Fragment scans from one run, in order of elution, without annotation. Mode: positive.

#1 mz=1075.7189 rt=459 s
# MZ | relative abundance
413.2646 | 137
685.4331 | 929
1075.7111 | 999

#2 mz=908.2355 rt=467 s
# MZ | relative abundance
223.0616 | 12
266.9997 | 16
281.0491 | 34
297.0825 | 14
341.0156 | 39
355.0714 | 123
371.1024 | 154
415.0413 | 9
429.0901 | 71
445.1211 | 105
503.1116 | 14
519.1431 | 26
521.1209 | 13
908.2366 | 999

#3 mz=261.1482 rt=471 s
# MZ | relative abundance
59.0664 | 112
98.9752 | 471
98.9819 | 193
99.9785 | 48
140.0021 | 229
158.9993 | 579
261.1456 | 999

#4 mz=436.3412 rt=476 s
# MZ | relative abundance
71.0893 | 20
149.0212 | 263
157.0813 | 44
217.0573 | 35
261.0390 | 95
279.1715 | 138
354.3788 | 67
377.1175 | 183
391.2846 | 542
419.3061 | 73
419.3371 | 24
436.3471 | 999

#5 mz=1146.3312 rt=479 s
# MZ | relative abundance
266.9981 | 9
281.0497 | 30
297.0818 | 7
341.0175 | 27
355.0691 | 111
371.1006 | 115
429.0885 | 98
445.1201 | 88
503.1080 | 38
519.1397 | 17
577.1270 | 9
1095.2529 | 11
1111.2850 | 127
1146.3268 | 999

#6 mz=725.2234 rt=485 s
# MZ | relative abundance
59.0640 | 77
335.1263 | 307
413.2747 | 137
447.1201 | 53
516.8964 | 43
553.3476 | 110
608.3767 | 97
609.3919 | 185
609.4212 | 46
664.4567 | 170
665.4318 | 81
665.4576 | 206
665.4943 | 210
725.2264 | 999

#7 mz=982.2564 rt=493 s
# MZ | relative abundance
223.0650 | 10
266.9980 | 11
281.0510 | 30
297.0817 | 12
341.0157 | 27
355.0697 | 106
371.1007 | 129
429.0901 | 59
445.1190 | 94
503.0950 | 8
503.1164 | 6
519.1359 | 24
979.1019 | 6
982.2582 | 999

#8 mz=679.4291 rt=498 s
# MZ | relative abundance
399.1148 | 28
455.1772 | 99
511.2415 | 789
567.3048 | 339
581.5367 | 33
623.3666 | 390
662.4510 | 28
679.4315 | 999

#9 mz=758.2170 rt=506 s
# MZ | relative abundance
147.0659 | 13
207.0307 | 9
221.0842 | 25
281.0502 | 113
295.1022 | 7
326.9643 | 6
341.0172 | 47
355.0687 | 38
415.0366 | 37
429.0891 | 64
503.1076 | 100
758.2201 | 999

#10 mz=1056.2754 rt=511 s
# MZ | relative abundance
223.0620 | 7
267.0007 | 8
281.0507 | 23
297.0852 | 8
341.0181 | 30
355.0704 | 93
371.1015 | 144
415.0394 | 5
429.0873 | 62
445.1202 | 104
503.1075 | 15
519.1367 | 19
1056.2775 | 999

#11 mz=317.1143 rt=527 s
# MZ | relative abundance
59.0660 | 21
88.1185 | 21
128.9520 | 21
145.1007 | 14
256.9649 | 172
257.2675 | 12
274.9875 | 13
282.1771 | 13
282.2521 | 44
298.8963 | 13
300.1438 | 36
300.2147 | 33
300.2574 | 33
317.1131 | 999

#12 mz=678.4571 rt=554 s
# MZ | relative abundance
360.3503 | 21
361.3605 | 60
362.3581 | 63
363.3657 | 33
580.5392 | 38
641.6281 | 44
641.6514 | 20
642.6363 | 177
643.6391 | 999

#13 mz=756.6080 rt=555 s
# MZ | relative abundance
337.2427 | 133
397.2954 | 19
416.3109 | 7
696.5891 | 270
696.6600 | 11
697.5916 | 6
754.1840 | 6
756.6074 | 999

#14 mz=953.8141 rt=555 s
# MZ | relative abundance
149.0222 | 63
205.0892 | 84
279.1600 | 215
360.3462 | 57
360.3642 | 39
640.6288 | 999
658.6420 | 61
675.6668 | 326
675.7023 | 34
831.5599 | 25
846.5272 | 70
875.5421 | 26
893.5781 | 26
953.8284 | 121

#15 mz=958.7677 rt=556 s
# MZ | relative abundance
301.1408 | 254
680.6210 | 999
958.7743 | 424

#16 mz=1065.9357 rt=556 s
# MZ | relative abundance
149.0226 | 63
261.1469 | 32
279.1543 | 77
391.2865 | 999
408.2997 | 47
408.3221 | 24
639.6388 | 24
640.6262 | 571
675.6456 | 89
675.6718 | 134
675.6936 | 47
680.6237 | 24
1047.9851 | 30
1065.9446 | 322

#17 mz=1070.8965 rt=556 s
# MZ | relative abundance
413.2667 | 875
663.4568 | 30
680.6205 | 999
1070.8970 | 960

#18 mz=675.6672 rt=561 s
# MZ | relative abundance
360.3512 | 134
640.6279 | 999
658.6404 | 21
675.6657 | 137

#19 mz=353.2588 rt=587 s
# MZ | relative abundance
59.0593 | 8
74.0979 | 295
75.1002 | 91
210.1267 | 11
232.9246 | 8
232.9310 | 8
248.9736 | 36
265.1416 | 9
274.8470 | 7
292.8818 | 11
292.9760 | 16
293.9831 | 9
336.1988 | 10
353.2640 | 999

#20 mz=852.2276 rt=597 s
# MZ | relative abundance
546.7626 | 24
547.7657 | 187
548.7720 | 166
549.7799 | 82
550.7998 | 7
611.8795 | 115
612.8842 | 88
613.8890 | 25
852.2264 | 999

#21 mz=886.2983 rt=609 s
# MZ | relative abundance
580.8283 | 47
581.8353 | 478
582.8359 | 47
612.8867 | 22
613.8915 | 268
614.8947 | 22
886.2949 | 999

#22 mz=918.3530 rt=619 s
# MZ | relative abundance
611.9106 | 14
612.8861 | 108
613.8910 | 657
614.8970 | 110
918.3500 | 999

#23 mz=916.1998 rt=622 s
# MZ | relative abundance
610.8733 | 240
611.8782 | 999
612.8845 | 970
613.8906 | 608
614.8954 | 105
913.4094 | 40

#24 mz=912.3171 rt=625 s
# MZ | relative abundance
606.8455 | 29
607.8541 | 285
608.8610 | 322
609.8674 | 297
610.8732 | 225
611.8795 | 168
612.8858 | 101
613.8900 | 43
909.3926 | 9
912.3150 | 999

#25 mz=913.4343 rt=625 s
# MZ | relative abundance
607.8565 | 94
608.8612 | 879
609.8678 | 999
610.8736 | 876
611.8801 | 613
612.8867 | 384
613.8916 | 169
614.8959 | 24
910.4080 | 33

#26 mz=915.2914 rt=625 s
# MZ | relative abundance
609.8681 | 164
610.8724 | 951
611.8795 | 999
612.8850 | 764
613.8918 | 352
614.8954 | 57
912.4097 | 36

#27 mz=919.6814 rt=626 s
# MZ | relative abundance
612.8873 | 75
613.8922 | 683
614.8958 | 999
615.9015 | 119
916.4146 | 21

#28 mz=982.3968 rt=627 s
# MZ | relative abundance
88.1134 | 79
281.0483 | 29
429.0882 | 33
922.3033 | 581
923.3083 | 352
923.3671 | 74
924.3108 | 978
982.3877 | 999

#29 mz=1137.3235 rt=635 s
# MZ | relative abundance
267.0015 | 29
281.0485 | 96
297.0732 | 30
341.0127 | 81
355.0706 | 199
371.1012 | 245
429.0883 | 161
429.1131 | 41
445.1142 | 120
445.1299 | 49
503.1085 | 39
1077.6499 | 33
1097.5228 | 25
1137.3297 | 999

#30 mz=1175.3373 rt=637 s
# MZ | relative abundance
267.0002 | 18
281.0516 | 51
341.0199 | 45
355.0707 | 144
356.0713 | 39
371.1021 | 163
372.1021 | 45
429.0895 | 94
430.0902 | 30
445.1203 | 101
446.1218 | 37
503.1085 | 23
519.1341 | 18
1175.3314 | 999

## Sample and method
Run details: method: positive mode; material: lipid standards; run type: standard
Project: Metabolomics Workbench ST000753 - GNPS - Comparison of the metabolome and lipidome of wild type and mdx/mTR mice
